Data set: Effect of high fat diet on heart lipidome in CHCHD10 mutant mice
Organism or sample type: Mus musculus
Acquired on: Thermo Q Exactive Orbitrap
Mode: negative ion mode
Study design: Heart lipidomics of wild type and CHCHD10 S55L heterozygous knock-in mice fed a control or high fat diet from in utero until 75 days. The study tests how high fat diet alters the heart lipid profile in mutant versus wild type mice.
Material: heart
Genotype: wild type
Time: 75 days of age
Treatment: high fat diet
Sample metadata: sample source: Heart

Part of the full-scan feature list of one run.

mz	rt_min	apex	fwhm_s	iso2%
603.1138	7.63	2.1e5	9	26
513.0640	7.63	1.9e5	7	-
694.3082	7.63	1.0e5	9	30
789.3143	7.63	9.5e4	6	-
788.2993	7.63	8.4e4	7	-
834.2954	7.63	8.0e4	8	-
670.3305	7.63	6.9e4	8	-
450.2993	7.65	6.5e5	9	4
620.1045	7.65	3.6e5	8	17
593.0848	7.65	9.6e4	7	-
840.3127	7.65	7.7e4	8	-
705.3108	7.65	7.5e4	11	-
671.1010	7.65	6.5e4	7	-
602.3487	7.70	3.2e5	8	-
575.3294	7.70	8.0e4	8	-
323.2592	7.72	5.2e5	9	-
684.2724	7.72	2.6e5	6	-
1071.6610	7.72	2.3e5	14	-
633.2764	7.72	1.7e5	5	-
606.2558	7.72	1.4e5	8	-
564.3322	7.72	1.1e5	8	-
984.1513	7.72	1.1e5	9	-
1088.6498	7.72	6.9e4	4	-
617.2878	7.74	3.1e5	16	-
632.2588	7.74	2.7e5	16	-
235.9260	7.74	6.7e4	12	-
582.2652	7.74	6.5e4	6	-
625.2306	7.76	3.6e5	10	-
1067.5693	7.76	1.8e5	13	-
1484.9898	7.76	1.7e5	10	-
693.2202	7.76	1.3e5	12	-
564.2695	7.78	5.0e5	15	-
1015.5425	7.78	3.7e5	7	-
1052.5999	7.78	3.7e5	12	-
480.5796	7.78	2.2e5	10	-
1046.5979	7.78	1.7e5	12	-
1502.8763	7.78	1.5e5	7	-
1495.8551	7.78	1.4e5	6	-
544.2803	7.78	1.4e5	9	-
1082.5279	7.78	1.4e5	9	-
621.2378	7.80	7.7e5	8	16
610.2674	7.80	6.4e5	13	-
580.2346	7.80	6.2e5	12	19
283.2637	7.80	4.7e5	10	-
1014.5389	7.80	3.5e5	10	-
231.9316	7.80	3.1e5	19	-
672.3361	7.80	3.0e5	8	-
1081.5860	7.80	2.7e5	13	-
1496.8612	7.80	2.5e5	6	53
1480.8924	7.80	2.5e5	8	-
667.3968	7.80	2.5e5	9	-
1045.5794	7.80	2.4e5	10	-
1059.6024	7.80	1.5e5	12	-
822.4265	7.80	1.4e5	10	-
1050.5165	7.80	1.2e5	5	-
1113.5668	7.80	1.2e5	10	-
689.2250	7.80	6.7e4	9	-
1486.9075	7.82	4.7e5	10	38
999.5825	7.82	4.5e5	12	27
480.0330	7.82	2.9e5	7	-
628.2401	7.82	2.1e5	10	-
1063.5548	7.82	1.5e5	9	-
1051.5222	7.82	1.5e5	7	71
1005.5911	7.82	1.5e5	8	-
564.2878	7.82	1.4e5	7	-
1061.5543	7.82	1.3e5	7	-
1025.5976	7.82	1.2e5	7	-
594.2896	7.82	1.2e5	7	-
1051.5960	7.84	5.6e5	14	-
543.3051	7.84	2.1e5	10	-
570.2790	7.84	1.4e5	9	-
1016.5459	7.84	1.0e5	7	-
1083.5324	7.84	1.0e5	5	-
559.3790	7.84	8.6e4	6	-
1068.5839	7.86	3.0e5	15	16
581.2612	7.86	1.8e5	19	-
1103.5661	7.86	1.8e5	15	-
678.2553	7.86	1.8e5	17	-
1041.5672	7.86	1.3e5	3	-
1506.9693	7.86	1.2e5	12	-
827.3735	7.86	8.5e4	10	-
1135.5575	7.86	8.3e4	5	-
605.1749	7.86	8.2e4	15	-
986.6186	7.88	1.4e5	12	-
1119.5861	7.88	1.4e5	6	-
648.2226	7.88	1.3e5	13	-
1053.6025	7.88	1.0e5	13	-
627.2590	7.88	7.3e4	9	-
538.2681	7.90	3.6e5	17	32
421.2725	7.90	3.3e5	9	-
473.3066	7.90	1.1e5	8	-
988.6450	7.90	6.6e4	7	-
474.3100	7.90	6.6e4	5	-
514.1664	7.92	4.3e5	8	8
600.2691	7.92	3.8e5	19	-
633.2763	7.92	2.3e5	12	-
668.2566	7.92	1.5e5	8	-
618.2910	7.92	9.1e4	8	-
752.2602	7.92	8.8e4	8	-
892.5030	7.92	7.2e4	5	-
1009.6246	7.92	6.9e4	7	-
221.1547	7.92	6.7e4	13	-
1104.5690	7.92	6.3e4	15	-
283.2433	7.94	1.2e5	7	-
685.2751	7.94	9.0e4	8	-
755.3983	7.94	8.8e4	6	-
473.2829	7.94	8.5e4	8	-
412.2109	7.94	8.4e4	10	-
637.3540	7.94	8.2e4	18	-
700.2459	7.94	7.8e4	12	-
558.3334	7.94	7.8e4	13	-
463.2085	7.94	7.6e4	7	-
411.2099	7.94	7.5e4	6	-
757.3991	7.94	7.0e4	6	43
685.2464	7.94	6.9e4	10	-
650.9499	7.94	6.0e4	8	-
473.1636	7.96	1.5e5	8	77
457.1914	7.96	1.4e5	8	-
446.1324	7.96	1.0e5	8	-
395.2206	7.96	9.4e4	8	-
427.1585	7.96	8.1e4	7	-
541.1514	7.96	6.4e4	7	-
532.2130	7.96	6.3e4	7	-
525.1783	7.96	6.1e4	7	-
582.3780	7.98	9.0e4	11	-
704.3384	7.98	8.3e4	19	-
622.3754	8.00	1.4e5	10	-
494.3259	8.04	1.9e5	10	-
623.3512	8.06	1.5e5	11	-
552.3681	8.08	5.8e5	10	6
620.3564	8.08	6.7e4	10	-
717.3548	8.10	1.6e5	11	12
628.3648	8.10	7.7e4	9	-
661.3672	8.12	1.0e5	11	-
635.3516	8.12	9.3e4	11	-
734.3458	8.12	6.3e4	11	-
648.3915	8.14	2.3e5	9	-
621.3733	8.14	8.5e4	9	-
576.3335	8.24	4.4e5	16	-
549.3179	8.24	1.2e5	10	44
559.3432	8.24	7.7e4	12	-
513.3378	8.24	6.3e4	12	-
582.3787	8.28	6.2e5	11	6
500.2088	8.28	1.0e5	7	-
554.3837	8.32	1.5e5	11	7
575.3298	8.36	6.9e5	8	-
675.3824	8.36	4.9e5	11	9
585.3583	8.36	4.3e5	8	-
539.3532	8.36	2.9e5	8	-
577.3258	8.36	2.4e5	7	-
929.3612	8.36	1.8e5	8	22
494.3259	8.36	1.1e5	12	-
519.1513	8.36	1.0e5	11	49
473.2831	8.36	1.0e5	17	-
453.1592	8.36	9.8e4	11	-
690.3968	8.36	9.8e4	8	17
501.1790	8.36	8.7e4	8	-
562.1489	8.36	7.1e4	11	-
468.1531	8.36	6.4e4	10	-
946.3506	8.38	4.7e5	10	20
490.1669	8.38	4.1e5	11	12
494.1615	8.38	2.5e5	9	-
709.3997	8.38	2.4e5	8	43
433.1911	8.38	2.2e5	10	-
752.3968	8.38	2.1e5	7	-
508.2133	8.38	1.7e5	8	-
707.3985	8.38	1.7e5	8	-
403.1586	8.38	1.5e5	9	-
558.1544	8.38	1.4e5	11	-
422.1328	8.38	1.3e5	10	35
853.3297	8.38	1.3e5	8	35
388.2114	8.38	1.3e5	10	-
464.0749	8.38	1.1e5	7	82
919.3312	8.38	1.1e5	7	38
517.1512	8.38	8.8e4	10	-
439.1348	8.38	7.6e4	11	45
743.3705	8.38	7.4e4	7	-
371.2206	8.38	7.3e4	11	-
1010.6313	8.38	7.2e4	7	-
466.1531	8.38	7.0e4	12	-
481.1134	8.38	6.9e4	12	48
706.3922	8.38	6.4e4	8	-
820.3847	8.38	6.2e4	8	-
569.1665	8.38	6.2e4	10	-
482.3362	8.38	6.1e4	15	-
242.9437	8.38	6.1e4	12	-
449.1637	8.40	3.2e5	11	85
508.3413	8.40	1.4e5	11	-
265.1482	8.40	1.3e5	14	-
595.0946	8.40	1.2e5	11	36
417.2137	8.40	1.2e5	8	-
387.2104	8.40	9.5e4	9	-
439.2086	8.40	7.2e4	11	-
870.3213	8.40	6.2e4	8	-
766.4491	8.40	6.1e4	7	-
671.4445	8.40	6.0e4	8	-
367.2645	8.42	7.4e4	19	-
733.6537	8.44	8.2e4	7	-
436.3272	8.44	6.1e4	8	-
594.2733	8.46	2.6e5	11	-
669.2813	8.46	8.4e4	11	-
568.3834	8.46	6.5e4	8	-
309.1712	8.46	6.2e4	13	-
600.2903	8.48	7.4e5	11	4
311.2959	8.48	1.8e5	9	-
945.6330	8.48	7.3e4	8	-
951.6196	8.50	5.8e5	8	14
562.2926	8.50	3.9e5	11	-
584.2748	8.50	3.1e5	11	-
548.2765	8.50	2.7e5	9	-
522.2735	8.50	2.7e5	11	37
617.2819	8.50	2.1e5	11	-
662.2611	8.50	1.8e5	11	-
1019.6073	8.50	1.7e5	7	-
564.2399	8.50	1.5e5	9	29
616.2638	8.50	1.5e5	11	-
337.3115	8.50	1.5e5	8	-
526.4118	8.50	1.4e5	11	-
500.3961	8.50	1.4e5	11	-
1036.5976	8.50	1.3e5	7	-
652.2622	8.50	1.3e5	12	-
609.2363	8.50	1.0e5	9	-
684.2507	8.50	9.7e4	12	-
590.2614	8.50	9.4e4	9	46
685.2701	8.50	7.8e4	12	-
1087.5953	8.50	7.7e4	7	-
967.5964	8.50	7.1e4	5	-
1049.5965	8.50	7.0e4	8	-
730.2481	8.50	6.3e4	11	-
1013.5897	8.50	6.1e4	5	-
1071.5764	8.50	6.1e4	7	-
668.2784	8.52	2.5e5	12	-
565.2668	8.52	1.2e5	8	-
605.2434	8.52	1.0e5	8	-
654.3804	8.52	8.8e4	9	-
736.2657	8.52	8.7e4	13	-
634.2718	8.52	7.3e4	11	-
669.2519	8.52	6.0e4	12	-
595.2765	8.54	6.2e4	12	-
490.3309	8.56	4.1e5	10	4
329.2490	8.58	2.8e5	11	-
516.1824	8.58	8.6e4	8	-
713.1318	8.60	6.1e4	11	-
485.0695	8.62	7.7e4	12	-
628.3650	8.64	2.5e5	13	8
494.3261	8.66	5.7e5	11	5
562.3139	8.66	7.6e4	13	-
601.3458	8.68	7.9e4	17	-
611.3745	8.72	9.7e4	9	-
565.3691	8.72	6.8e4	9	-
293.1763	8.74	3.5e5	17	-
466.3318	8.74	3.5e5	9	5
481.3332	8.74	2.0e5	13	10
440.0751	8.74	8.3e4	11	96
242.9437	8.74	7.9e4	16	-
699.4267	8.74	6.6e4	8	-
921.4919	8.74	6.5e4	11	-
454.1142	8.74	6.5e4	11	-
297.1533	8.76	5.0e5	10	5
466.1669	8.76	4.8e5	8	9
231.9319	8.76	3.5e5	11	-
363.2103	8.76	2.5e5	8	-
642.3968	8.76	1.9e5	8	18
623.4446	8.76	1.3e5	8	-
346.0562	8.76	1.2e5	70	-
236.1057	8.76	1.1e5	16	-
439.1919	8.76	9.9e4	11	-
415.2090	8.76	9.1e4	8	-
336.8591	8.76	8.1e4	8	-
457.1138	8.76	8.0e4	11	-
393.1724	8.76	7.1e4	12	-
649.4438	8.76	6.5e4	7	-
425.1640	8.76	6.2e4	10	-
265.1483	8.78	2.3e5	11	-
470.1614	8.78	2.0e5	8	-
427.1639	8.78	1.5e5	10	32
484.2137	8.78	1.3e5	8	-
534.1546	8.78	1.3e5	13	-
235.9264	8.78	1.0e5	15	-
704.3967	8.78	9.4e4	8	-
389.2094	8.78	9.2e4	11	-
634.8824	8.78	8.8e4	12	39
347.2207	8.78	6.7e4	8	-
248.9607	8.78	6.6e4	13	-
378.9189	8.78	6.6e4	12	-
561.3587	8.80	4.9e5	7	-
515.3530	8.80	4.0e5	6	-
379.1583	8.80	2.6e5	12	-
571.0945	8.80	1.8e5	8	34
398.1326	8.80	1.7e5	13	37
364.2117	8.80	1.3e5	11	-
473.2834	8.80	1.1e5	13	-
805.3303	8.80	1.1e5	7	44
277.1229	8.80	8.3e4	7	-
294.1793	8.80	7.8e4	17	-
221.1549	8.80	7.7e4	16	-
658.3914	8.80	7.4e4	11	-
455.1134	8.80	6.5e4	11	-
596.3945	8.80	6.2e4	13	-
817.4017	8.80	6.2e4	8	-
588.0849	8.80	6.2e4	11	-
551.3299	8.82	5.3e5	7	39
367.2470	8.82	9.3e4	7	-
995.1941	8.82	9.0e4	8	-
650.9506	8.82	7.3e4	17	30
590.3494	8.88	7.3e4	11	-
577.3459	8.95	7.2e5	10	-
587.3748	8.95	4.7e5	10	7
825.1095	8.95	4.0e5	10	27
541.3690	8.95	3.7e5	10	4
971.5078	8.95	3.3e5	11	22
579.3418	8.95	2.9e5	6	8
797.1144	8.95	1.1e5	9	61
993.4899	8.95	8.6e4	11	-
842.0994	8.97	1.7e5	7	27
655.3624	8.97	1.0e5	9	-
701.3526	8.97	6.4e4	10	20
325.2754	9.01	4.0e5	10	3
616.3648	9.01	6.2e4	9	-
329.2492	9.11	6.4e5	11	4
675.3827	9.15	7.0e4	16	-
596.3945	9.17	4.9e5	11	7
664.3824	9.17	6.7e4	11	-
649.3671	9.22	1.9e5	14	-
1013.4769	9.22	1.5e5	9	22
1030.4657	9.22	1.0e5	10	15
961.4632	9.22	7.6e4	11	21
1043.4660	9.22	6.8e4	10	13
945.4893	9.24	6.1e5	11	-
603.3614	9.26	2.1e5	10	-
630.3804	9.28	7.5e5	10	7
613.3895	9.28	1.6e5	10	-
567.3841	9.28	1.1e5	9	-
948.5090	9.28	7.0e4	9	-
305.2490	9.30	1.2e5	10	-
533.2924	9.32	6.7e5	10	4
601.2803	9.32	2.1e5	9	10
523.2633	9.32	9.9e4	9	37
642.3806	9.32	9.2e4	10	-
585.2649	9.32	9.1e4	10	-
563.2824	9.32	8.6e4	10	-
618.2715	9.32	8.3e4	9	-
669.2680	9.32	7.7e4	10	-
549.2668	9.32	7.5e4	10	-
566.2567	9.32	6.7e4	10	-
953.6001	9.32	6.1e4	7	-
595.2631	9.34	7.3e4	9	-
897.4920	9.42	8.9e4	12	13
478.3307	9.44	8.6e4	11	-
592.3647	9.48	6.8e4	11	-
1013.4766	9.50	3.5e5	11	15
1043.4661	9.50	1.7e5	11	16
1007.4597	9.50	1.1e5	11	-
976.4188	9.50	1.1e5	10	25
1075.4478	9.50	7.8e4	11	22
1029.4515	9.50	7.1e4	12	-
1030.4659	9.52	2.3e5	11	18
961.4630	9.52	1.8e5	11	25
1081.4658	9.52	1.3e5	12	15
1065.4491	9.52	1.2e5	11	20
1098.4511	9.52	6.7e4	12	-
1003.4483	9.54	6.5e4	12	48
736.5207	9.58	4.1e5	10	14
508.3414	9.58	2.4e5	11	7
677.3979	9.77	4.3e5	12	12
656.3962	9.77	6.1e4	16	-
651.3823	9.81	6.6e5	11	10
1065.4488	9.81	1.7e5	11	-
650.4063	9.81	8.1e4	8	-
719.3702	9.81	6.4e4	12	-
1013.4764	9.83	4.5e5	12	18
961.4627	9.83	2.8e5	10	20
1043.4657	9.83	2.0e5	12	15
1007.4592	9.83	1.5e5	10	20
1029.4507	9.83	1.1e5	12	-
1098.4517	9.83	8.4e4	11	-
305.2488	9.83	7.3e4	10	-
1097.4367	9.83	6.2e4	8	-
467.3207	9.83	6.0e4	10	-
1030.4657	9.85	2.8e5	12	16
976.4181	9.85	1.5e5	10	29
1081.4652	9.85	1.4e5	12	17
1075.4479	9.85	9.4e4	12	23
1003.4478	9.85	8.0e4	12	44
1046.4396	9.85	6.6e4	10	-
1024.4464	9.85	6.1e4	11	-
331.2646	9.87	2.5e5	11	-
518.1984	9.87	7.5e4	10	-
973.5220	9.97	6.8e4	29	-
949.5238	10.00	3.1e5	13	17
971.5056	10.00	8.0e4	11	-
249.9785	10.12	2.1e5	11	-
235.9264	10.12	1.4e5	31	-
604.3652	10.14	3.2e5	11	-
577.3460	10.14	9.8e4	11	33
630.3807	10.16	7.3e5	10	9
603.3618	10.16	2.9e5	10	-
613.3904	10.16	1.9e5	10	-
567.3848	10.16	1.3e5	10	-
606.3618	10.16	6.4e4	9	-
